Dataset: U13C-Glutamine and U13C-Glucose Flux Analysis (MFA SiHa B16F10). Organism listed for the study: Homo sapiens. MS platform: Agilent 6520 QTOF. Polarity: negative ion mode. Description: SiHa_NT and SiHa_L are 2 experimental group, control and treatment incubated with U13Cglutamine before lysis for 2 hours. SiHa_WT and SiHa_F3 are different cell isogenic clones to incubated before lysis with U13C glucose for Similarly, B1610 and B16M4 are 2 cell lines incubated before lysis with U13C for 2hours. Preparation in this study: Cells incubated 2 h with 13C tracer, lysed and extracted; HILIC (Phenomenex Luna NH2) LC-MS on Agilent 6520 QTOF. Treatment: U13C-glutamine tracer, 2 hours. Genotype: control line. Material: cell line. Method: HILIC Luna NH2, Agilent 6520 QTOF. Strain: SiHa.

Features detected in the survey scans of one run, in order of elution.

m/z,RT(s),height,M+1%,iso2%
517.859,1301,2.2e3,-,-
458.839,1301,2.0e3,-,-
211.922,1301,1.2e3,-,-
536.811,1302,2.8e3,-,-
312.908,1302,2.8e3,-,-
372.875,1302,2.6e3,-,-
318.899,1302,2.5e3,-,-
533.820,1302,1.8e3,-,-
311.103,1302,1.3e3,-,-
442.878,1302,1.2e3,-,-
492.798,1304,9.8e2,-,-
150.941,1305,1.7e3,-,-
134.970,1305,1.3e3,-,-
475.301,1305,1.1e3,-,-
691.977,1306,3.2e3,-,-
807.990,1306,1.5e3,-,-
1031.979,1306,1.4e3,-,-
255.233,1306,1.3e3,-,-
479.969,1306,9.4e2,-,-
413.857,1307,2.0e3,-,-
428.836,1307,1.2e3,-,-
275.105,1307,1.1e3,-,-
350.861,1308,3.2e3,-,-
449.289,1308,1.6e3,-,-
426.023,1308,1.2e3,-,-
264.008,1308,1.2e3,-,-
192.070,1308,1.2e3,-,-
295.889,1308,1.1e3,-,-
220.886,1309,1.1e3,-,-
236.861,1309,9.4e2,-,-
114.927,1310,3.0e3,-,-
505.988,1310,1.7e3,-,-
271.879,1310,1.4e3,-,-
230.860,1310,1.3e3,-,-
275.879,1310,1.2e3,-,-
191.020,1310,1.2e3,-,-
447.275,1310,1.0e3,-,-
373.864,1310,9.3e2,-,-
273.883,1311,2.4e3,-,-
595.780,1311,1.2e3,-,-
